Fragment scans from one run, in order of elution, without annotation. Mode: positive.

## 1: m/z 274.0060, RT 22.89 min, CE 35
mid, 5–30 % at m/z 97.0588 149.1256 214.8892 228.8429 237.1770 246.2328 250.9410 256.8909.
high, > 30 % at m/z 175.0985 189.1439 217.1275 232.9020 255.2157 256.1853.

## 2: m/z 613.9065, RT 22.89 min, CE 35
mid, 5–30 % at m/z 311.1409 357.1812 358.1199 567.8432 597.6999 611.8368.
high, > 30 % at m/z 595.9974 599.1337 604.9295.

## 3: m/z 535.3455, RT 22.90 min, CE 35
low, ≤ 5 % at m/z 265.0999 455.0806 498.6010 500.0510 519.8931.
mid, 5–30 % at m/z 267.0230.
high, > 30 % at m/z 280.9705 519.2747.

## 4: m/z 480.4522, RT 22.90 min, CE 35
high, > 30 % at m/z 421.3247 433.9497 438.8870 462.7020 463.3418.

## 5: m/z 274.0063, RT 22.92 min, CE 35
mid, 5–30 % at m/z 80.9164 85.0061 163.1860 163.9933 189.2385 190.9852 199.1290 211.0326 229.1326 229.9398 257.2490.
high, > 30 % at m/z 203.2133 232.8524 256.2086.

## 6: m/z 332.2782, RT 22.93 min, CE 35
mid, 5–30 % at m/z 110.9367 169.0905 222.9011 243.8477 272.1513 272.9822 283.1956 286.1817 304.3338 308.3062.
high, > 30 % at m/z 253.8096 256.1508 269.2437 290.7213.

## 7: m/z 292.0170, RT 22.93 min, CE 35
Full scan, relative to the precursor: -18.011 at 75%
mid, 5–30 % at m/z 123.0630 131.8343 132.9842 133.9846 188.9719 207.2507 219.0228 233.9797 247.2138 263.8485 276.9557.
high, > 30 % at m/z 250.9948 273.0952 274.1397.

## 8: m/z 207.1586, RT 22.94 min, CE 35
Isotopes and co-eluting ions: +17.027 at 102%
low, ≤ 5 % at m/z 101.0401 160.9441 165.9371 191.0195.
mid, 5–30 % at m/z 88.9912 145.0738 189.1513.
high, > 30 % at m/z 133.0459 151.0435.

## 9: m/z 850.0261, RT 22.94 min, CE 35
high, > 30 % at m/z 814.0526 831.5563.

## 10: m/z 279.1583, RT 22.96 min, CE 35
low, ≤ 5 % at m/z 201.1753 209.2108 221.2414 235.8087 243.2866.
mid, 5–30 % at m/z 148.9409 167.0883 233.0204 251.0638 261.0560.
high, > 30 % at m/z 204.8506 237.7704.

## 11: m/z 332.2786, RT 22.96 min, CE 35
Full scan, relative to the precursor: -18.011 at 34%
low, ≤ 5 % at m/z 150.9618 179.8900 254.7174 289.7510 292.0339 308.7902.
mid, 5–30 % at m/z 162.8651 254.0892 273.0574 286.0883 290.9686 314.9835 317.0299.
high, > 30 % at m/z 313.9519.

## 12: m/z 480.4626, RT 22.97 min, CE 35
mid, 5–30 % at m/z 372.8725 421.9693 424.3464 434.0716 452.6688 463.0377 465.2690.
high, > 30 % at m/z 417.9752 437.2991 438.7157 462.2034.

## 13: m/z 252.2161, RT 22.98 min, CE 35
low, ≤ 5 % at m/z 133.0251 150.9444 176.1810 209.1347.
mid, 5–30 % at m/z 196.1426 206.0066 210.9241 228.9882 235.0901.
high, > 30 % at m/z 207.0477 233.9781.

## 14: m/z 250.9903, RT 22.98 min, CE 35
low, ≤ 5 % at m/z 116.9949 135.9602 174.9115 193.0004 209.0804 235.0659 236.1109.
mid, 5–30 % at m/z 205.0132 209.9935.
high, > 30 % at m/z 232.9182.

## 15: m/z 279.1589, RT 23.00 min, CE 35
low, ≤ 5 % at m/z 167.0859 221.1935.
mid, 5–30 % at m/z 233.0890 237.2599 237.9965 261.1571.
high, > 30 % at m/z 148.9700 204.8936.

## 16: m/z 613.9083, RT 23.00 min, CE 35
mid, 5–30 % at m/z 595.4869.
high, > 30 % at m/z 484.1219 523.7350 568.7468.

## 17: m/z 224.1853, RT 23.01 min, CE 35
low, ≤ 5 % at m/z 173.8738 179.9595.
mid, 5–30 % at m/z 164.9922 177.8112 210.0100.
high, > 30 % at m/z 182.9313 207.0729 208.0825.

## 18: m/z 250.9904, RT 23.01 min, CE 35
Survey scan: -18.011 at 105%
low, ≤ 5 % at m/z 117.0547 191.0167 204.9351 219.1779 223.0959 234.8281 235.9196.
mid, 5–30 % at m/z 174.8806 209.9295.
high, > 30 % at m/z 233.0438.

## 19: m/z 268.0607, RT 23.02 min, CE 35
mid, 5–30 % at m/z 81.1096 83.0077 90.8708 108.9387 175.0960 185.0542 211.2585 222.9128 224.9135 251.1187 252.0422 259.2677.
high, > 30 % at m/z 227.0676 250.0900.

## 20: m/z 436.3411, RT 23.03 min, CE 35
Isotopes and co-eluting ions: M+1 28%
high, > 30 % at m/z 390.9828.

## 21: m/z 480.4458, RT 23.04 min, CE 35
high, > 30 % at m/z 362.0042 365.9313 377.7833 393.0156 435.1341 444.2002 461.9878 463.3053 464.1325 464.7739.

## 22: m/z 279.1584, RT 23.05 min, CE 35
low, ≤ 5 % at m/z 201.0759 219.1550 220.1165 221.2193 237.1474 243.1415.
mid, 5–30 % at m/z 166.9401 237.9564 261.0690.
high, > 30 % at m/z 149.0262 204.8412.

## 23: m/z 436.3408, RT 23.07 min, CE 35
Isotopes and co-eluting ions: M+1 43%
low, ≤ 5 % at m/z 148.9029.
high, > 30 % at m/z 390.9510.

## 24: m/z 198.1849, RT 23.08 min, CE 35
mid, 5–30 % at m/z 71.9906 100.0155 180.1122.
high, > 30 % at m/z 68.9619 80.9143 82.9001 92.9303 94.9720 96.9980 107.0407 110.9736 114.0245 121.0538 128.1396.

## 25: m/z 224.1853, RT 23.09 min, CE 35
low, ≤ 5 % at m/z 92.9389 200.8956 204.0172.
mid, 5–30 % at m/z 178.0170 205.8802 210.0057.
high, > 30 % at m/z 182.9458 207.0548 208.0521.

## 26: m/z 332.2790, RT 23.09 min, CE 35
low, ≤ 5 % at m/z 315.9037.
mid, 5–30 % at m/z 106.9516 114.1106 141.0588 246.0912 250.8154 253.7607 272.2509 285.8954 292.0368 304.1086 317.0928.
high, > 30 % at m/z 291.0385 313.8935.

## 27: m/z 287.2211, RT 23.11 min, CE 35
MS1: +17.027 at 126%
mid, 5–30 % at m/z 106.9827 110.9176 124.9421 199.1074 231.2190 245.8657 271.9684.
high, > 30 % at m/z 175.0025 222.9729 224.9542 241.2649 269.2353 270.0707 270.9877.

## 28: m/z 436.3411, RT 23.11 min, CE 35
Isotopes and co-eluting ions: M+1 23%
low, ≤ 5 % at m/z 149.0300 278.8938 390.3088.
high, > 30 % at m/z 390.9767.

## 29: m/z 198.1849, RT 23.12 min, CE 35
mid, 5–30 % at m/z 72.0073 125.0606.
high, > 30 % at m/z 68.9543 80.9590 82.9181 92.9322 94.9843 97.0538 99.9082 106.9142 110.9895 114.0578 120.9863 128.0932.

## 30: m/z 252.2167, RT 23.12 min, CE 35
low, ≤ 5 % at m/z 124.0668 196.1653 205.8836 221.7539 224.2749 235.0956.
mid, 5–30 % at m/z 210.9460 228.8701.
high, > 30 % at m/z 207.1262 233.9597.

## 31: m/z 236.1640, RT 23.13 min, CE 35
low, ≤ 5 % at m/z 180.0749 221.1174.
mid, 5–30 % at m/z 151.0504.
high, > 30 % at m/z 166.0048.

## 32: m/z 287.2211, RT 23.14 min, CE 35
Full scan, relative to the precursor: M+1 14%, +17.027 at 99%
mid, 5–30 % at m/z 124.8831 176.9422 187.1534 211.1869 213.0621 223.0097 241.3067 245.3107 271.7374.
high, > 30 % at m/z 175.0713 199.0414 224.9367 268.9121 270.8541.

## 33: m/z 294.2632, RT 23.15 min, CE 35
low, ≤ 5 % at m/z 253.0072 275.9723.
high, > 30 % at m/z 249.1628.

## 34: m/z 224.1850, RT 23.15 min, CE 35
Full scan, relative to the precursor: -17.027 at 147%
low, ≤ 5 % at m/z 120.9692 209.9515.
mid, 5–30 % at m/z 165.0123 178.0157 200.8501 206.0021.
high, > 30 % at m/z 182.9498 207.1397 208.0895.

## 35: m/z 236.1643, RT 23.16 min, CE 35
low, ≤ 5 % at m/z 180.1240 221.0632.
mid, 5–30 % at m/z 151.0226.
high, > 30 % at m/z 166.0016.

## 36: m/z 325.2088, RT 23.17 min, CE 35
low, ≤ 5 % at m/z 212.0921 213.0392 280.0895 307.0271.
high, > 30 % at m/z 268.1184 269.1342.

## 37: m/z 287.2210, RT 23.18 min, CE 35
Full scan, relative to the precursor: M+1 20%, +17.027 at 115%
mid, 5–30 % at m/z 149.1238 175.0101 177.1078 185.2131 186.8989 214.9352 227.2087 231.1642 259.2097.
high, > 30 % at m/z 125.0652 198.9204 224.9420 269.1151 270.9893.

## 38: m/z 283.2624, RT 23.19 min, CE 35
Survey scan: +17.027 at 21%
mid, 5–30 % at m/z 95.0311 109.0408 120.9959 123.1095 135.0081 137.1333 149.1585 151.1154 163.0627 177.0276 191.0521 267.0534.
high, > 30 % at m/z 247.3118 265.1823.

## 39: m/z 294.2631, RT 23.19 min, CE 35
low, ≤ 5 % at m/z 253.2928 276.9790.
mid, 5–30 % at m/z 275.9846.
high, > 30 % at m/z 249.0551.

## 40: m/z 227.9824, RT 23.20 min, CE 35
low, ≤ 5 % at m/z 191.1086 192.0259.
mid, 5–30 % at m/z 209.1561 210.1523.
high, > 30 % at m/z 186.9573.

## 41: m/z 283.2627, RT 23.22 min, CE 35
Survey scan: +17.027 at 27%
mid, 5–30 % at m/z 95.0286 97.0463 109.0803 120.9662 123.0433 134.9625 149.1559 163.1584 165.0191 177.0312 242.0280 267.1084.
high, > 30 % at m/z 247.2645 265.1559.

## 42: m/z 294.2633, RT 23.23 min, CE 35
low, ≤ 5 % at m/z 230.8719 275.8660.
high, > 30 % at m/z 249.0528.

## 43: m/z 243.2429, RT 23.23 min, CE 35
low, ≤ 5 % at m/z 105.0840 116.8693 135.0737 182.9220 184.8668 187.1716 199.0238 207.1094.
mid, 5–30 % at m/z 153.0045 196.9187 201.0785 202.0115.
high, > 30 % at m/z 198.2338 225.1446.

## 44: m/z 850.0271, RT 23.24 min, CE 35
high, > 30 % at m/z 831.7923.

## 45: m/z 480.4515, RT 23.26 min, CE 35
mid, 5–30 % at m/z 260.1331 376.3570 422.2584 423.7823.
high, > 30 % at m/z 369.0081 382.7797 433.9200 434.7120 443.8654 462.2277.

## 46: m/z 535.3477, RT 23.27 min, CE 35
low, ≤ 5 % at m/z 298.7196 515.0997.
mid, 5–30 % at m/z 267.0193.
high, > 30 % at m/z 281.1936 519.2178.

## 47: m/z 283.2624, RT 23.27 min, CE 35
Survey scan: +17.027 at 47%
mid, 5–30 % at m/z 94.9922 106.9568 108.9740 121.0661 135.1294 149.1390 165.1147 169.0404 213.1320 241.2060 242.0712 267.0703.
high, > 30 % at m/z 247.3044 265.1871.

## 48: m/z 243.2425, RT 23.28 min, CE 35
low, ≤ 5 % at m/z 109.0259 132.9054 135.0500 141.0496 147.0704 187.1609 200.2331 213.0499.
mid, 5–30 % at m/z 152.8910 196.8788 200.9474 201.9596.
high, > 30 % at m/z 198.2114 225.0873.

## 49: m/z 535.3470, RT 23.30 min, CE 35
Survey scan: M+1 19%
low, ≤ 5 % at m/z 265.1362 297.7636 490.0141 517.0452.
mid, 5–30 % at m/z 267.1500.
high, > 30 % at m/z 281.0891 519.3250.

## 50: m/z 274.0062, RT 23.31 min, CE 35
mid, 5–30 % at m/z 97.0744 131.0434 135.0455 136.1644 185.1249 189.2429 231.1287 251.1362.
high, > 30 % at m/z 149.1109 163.1297 217.2693 232.9023 255.8115 256.9407.

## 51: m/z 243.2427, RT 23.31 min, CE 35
low, ≤ 5 % at m/z 145.0116 168.9254 170.9913 197.1693 215.2183.
mid, 5–30 % at m/z 183.0003 201.0356 201.9741.
high, > 30 % at m/z 198.1612 225.1502.

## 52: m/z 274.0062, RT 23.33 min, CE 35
mid, 5–30 % at m/z 133.9613 134.9352 148.9965 176.9980 193.8781 204.1615 231.0347.
high, > 30 % at m/z 163.1225 202.0095 216.7880 228.2503 232.8559 255.2168 256.1724.

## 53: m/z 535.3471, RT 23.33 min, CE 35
low, ≤ 5 % at m/z 265.1435 282.9734.
mid, 5–30 % at m/z 267.1158.
high, > 30 % at m/z 281.0577 519.3462.

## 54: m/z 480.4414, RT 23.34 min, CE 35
mid, 5–30 % at m/z 193.7824 392.3633 406.7752 452.3886.
high, > 30 % at m/z 196.2411 433.8718 437.7385 462.1229.

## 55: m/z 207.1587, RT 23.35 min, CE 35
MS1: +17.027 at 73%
low, ≤ 5 % at m/z 100.8805 106.9519 190.9620.
mid, 5–30 % at m/z 88.9357 189.0450.
high, > 30 % at m/z 132.9537 144.9570 150.9818.

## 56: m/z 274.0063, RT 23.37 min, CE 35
mid, 5–30 % at m/z 128.9615 147.1347 148.8811 163.1528 176.9409 189.0881 191.1699 217.1471 227.8392 229.9476 232.7451 251.0112 256.1707.
high, > 30 % at m/z 255.2013.

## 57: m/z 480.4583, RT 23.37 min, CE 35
mid, 5–30 % at m/z 387.9761 438.6527.
high, > 30 % at m/z 372.1371 408.0263 421.4174 433.9406 452.3669 461.6542 463.0058 464.8653.

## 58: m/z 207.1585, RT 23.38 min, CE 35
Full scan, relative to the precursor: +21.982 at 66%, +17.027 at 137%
low, ≤ 5 % at m/z 107.0211 147.0936 160.9473 190.8785.
mid, 5–30 % at m/z 88.9866 189.1127.
high, > 30 % at m/z 132.9665 145.1000 150.9851.

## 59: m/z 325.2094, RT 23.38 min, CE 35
low, ≤ 5 % at m/z 213.0606 279.9334 282.9057 306.9881.
high, > 30 % at m/z 268.1574 269.1729.

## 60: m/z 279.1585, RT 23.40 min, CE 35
low, ≤ 5 % at m/z 109.0955 201.0878 243.0640.
mid, 5–30 % at m/z 148.9133 166.9732 237.9559 261.0769.
high, > 30 % at m/z 204.9073.

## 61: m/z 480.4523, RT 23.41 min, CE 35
mid, 5–30 % at m/z 438.8695.
high, > 30 % at m/z 306.0044 399.7468 420.7219 434.4017 459.8509 461.8022 462.7327.

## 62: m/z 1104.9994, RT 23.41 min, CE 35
high, > 30 % at m/z 1053.2078.

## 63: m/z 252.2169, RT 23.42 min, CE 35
low, ≤ 5 % at m/z 116.9277 223.9201 235.1038.
mid, 5–30 % at m/z 210.8375 228.8750.
high, > 30 % at m/z 207.0327 233.8895.

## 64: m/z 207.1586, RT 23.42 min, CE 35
low, ≤ 5 % at m/z 161.1851.
mid, 5–30 % at m/z 88.9288 189.0752 191.0259.
high, > 30 % at m/z 132.9738 145.0351 151.0568.

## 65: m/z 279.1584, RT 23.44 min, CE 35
low, ≤ 5 % at m/z 201.2580 223.2274 243.2077 250.9561.
mid, 5–30 % at m/z 149.0265 166.9698 232.9920 237.7892 261.1260.
high, > 30 % at m/z 204.8067.

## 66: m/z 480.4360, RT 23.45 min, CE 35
mid, 5–30 % at m/z 407.0940 462.7331.
high, > 30 % at m/z 381.9973 420.8161 453.3189 461.1169.

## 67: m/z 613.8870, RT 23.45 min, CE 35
high, > 30 % at m/z 355.0874 357.1232.

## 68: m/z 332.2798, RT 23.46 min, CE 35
low, ≤ 5 % at m/z 289.0882.
mid, 5–30 % at m/z 163.1131 213.0647 223.1318 253.0508 255.0076 260.2693 268.1851 269.0635 287.0922 291.1895 296.7915.
high, > 30 % at m/z 313.6954 314.7950.

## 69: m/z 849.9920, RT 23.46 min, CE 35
high, > 30 % at m/z 850.4551.

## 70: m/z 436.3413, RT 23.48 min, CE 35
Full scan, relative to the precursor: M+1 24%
high, > 30 % at m/z 391.0156.

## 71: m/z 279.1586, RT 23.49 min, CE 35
low, ≤ 5 % at m/z 232.8770 235.0230 251.1049.
mid, 5–30 % at m/z 148.9875 166.8643 204.1757 261.0966.
high, > 30 % at m/z 204.8094.

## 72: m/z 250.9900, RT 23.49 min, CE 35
low, ≤ 5 % at m/z 175.0592 191.1254 195.1758 205.0188 219.1444 222.9342 234.9512 235.9340.
mid, 5–30 % at m/z 210.1185.
high, > 30 % at m/z 232.9366.

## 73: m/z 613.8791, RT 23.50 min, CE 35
high, > 30 % at m/z 305.2488 306.9358 560.1364 571.0117 577.9562.

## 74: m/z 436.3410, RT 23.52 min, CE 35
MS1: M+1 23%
low, ≤ 5 % at m/z 149.0612 279.0912.
mid, 5–30 % at m/z 390.3732.
high, > 30 % at m/z 391.0974.

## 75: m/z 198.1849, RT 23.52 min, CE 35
mid, 5–30 % at m/z 85.9922 128.0623.
high, > 30 % at m/z 68.9634 78.9234 80.9623 82.9294 93.0043 94.8965 96.9296 99.9418 107.0305 111.0313 114.0651 121.0789.

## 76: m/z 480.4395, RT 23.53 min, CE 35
mid, 5–30 % at m/z 174.9909 462.8495.
high, > 30 % at m/z 372.7397 392.0240 417.5011 421.8973 433.9203 461.7688.

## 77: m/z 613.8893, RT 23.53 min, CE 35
mid, 5–30 % at m/z 357.9252 540.1305 595.0699.
high, > 30 % at m/z 550.5694 567.5848 595.9955.

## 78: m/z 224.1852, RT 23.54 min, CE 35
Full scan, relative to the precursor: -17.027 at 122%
low, ≤ 5 % at m/z 165.0042 176.9979 203.8976 210.0839.
mid, 5–30 % at m/z 178.0421 200.8522 206.1129.
high, > 30 % at m/z 182.8313 207.0785 208.0545.

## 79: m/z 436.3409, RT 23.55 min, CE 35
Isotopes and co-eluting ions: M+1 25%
low, ≤ 5 % at m/z 149.0251.
high, > 30 % at m/z 390.9597.

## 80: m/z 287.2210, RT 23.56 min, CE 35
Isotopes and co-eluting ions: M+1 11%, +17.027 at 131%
mid, 5–30 % at m/z 123.1198 161.0521 163.1755 176.2161 186.9666 189.1588 199.2064 213.1557 222.9226 272.1489.
high, > 30 % at m/z 174.9760 224.9073 269.1708 271.0058.

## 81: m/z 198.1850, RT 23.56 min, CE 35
mid, 5–30 % at m/z 66.9941 71.9495 79.0108.
high, > 30 % at m/z 68.9632 80.9186 82.9858 93.0080 94.9548 97.0593 100.0160 107.0144 114.1456 121.0774 128.1374.

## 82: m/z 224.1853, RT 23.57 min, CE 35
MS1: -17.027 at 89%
low, ≤ 5 % at m/z 165.0259 204.0135 210.0100.
mid, 5–30 % at m/z 177.9540 200.9147.
high, > 30 % at m/z 182.9086 207.0140 208.0481.

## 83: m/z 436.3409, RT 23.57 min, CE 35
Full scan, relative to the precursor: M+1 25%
low, ≤ 5 % at m/z 280.2665 360.4009 395.8522 418.8532 419.7209 422.7886.
mid, 5–30 % at m/z 149.0242.
high, > 30 % at m/z 391.4434 392.1850.

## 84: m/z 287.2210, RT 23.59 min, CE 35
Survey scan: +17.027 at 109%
mid, 5–30 % at m/z 163.1212 187.1103 199.0787 223.1590 224.7913 226.8560 240.9904 245.1747 246.0410 272.9655.
high, > 30 % at m/z 174.9458 269.0907 271.0317 271.9322.

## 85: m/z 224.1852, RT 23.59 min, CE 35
low, ≤ 5 % at m/z 178.0637 200.7990 209.9435.
mid, 5–30 % at m/z 165.0321 205.9396.
high, > 30 % at m/z 182.9746 207.0273 208.0716.

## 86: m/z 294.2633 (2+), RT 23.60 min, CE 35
low, ≤ 5 % at m/z 275.9936.
high, > 30 % at m/z 248.9977.

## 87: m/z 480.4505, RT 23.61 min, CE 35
mid, 5–30 % at m/z 373.1797 434.2858 436.9570 439.1576 439.9307.
high, > 30 % at m/z 310.0673 461.7579.

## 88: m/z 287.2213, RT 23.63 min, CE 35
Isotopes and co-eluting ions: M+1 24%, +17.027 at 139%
mid, 5–30 % at m/z 124.8808 127.0552 187.0688 223.1778 227.1806 242.2900 245.9702 251.1810 269.9024 271.8460.
high, > 30 % at m/z 199.0811 225.0115 269.0344 271.0021.

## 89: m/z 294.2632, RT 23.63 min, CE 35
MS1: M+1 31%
low, ≤ 5 % at m/z 253.0285 276.1633.
high, > 30 % at m/z 249.1090.

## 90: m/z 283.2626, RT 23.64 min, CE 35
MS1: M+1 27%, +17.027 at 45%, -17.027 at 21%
low, ≤ 5 % at m/z 123.0999.
mid, 5–30 % at m/z 94.9356 109.0078 110.9047 121.0590 125.1181 135.0831 149.0025 165.0924 177.1411 241.1314 266.9521.
high, > 30 % at m/z 247.2778 265.1537.

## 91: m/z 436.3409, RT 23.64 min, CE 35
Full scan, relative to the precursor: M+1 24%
low, ≤ 5 % at m/z 279.9681 378.2758 419.2083.
mid, 5–30 % at m/z 343.3535 391.2469 396.0957.
high, > 30 % at m/z 392.1407.

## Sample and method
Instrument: LTQ-FT (Thermo Fisher Scientific)
This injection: a blank or control run
Study: LC-MS analysis of parsley
Repository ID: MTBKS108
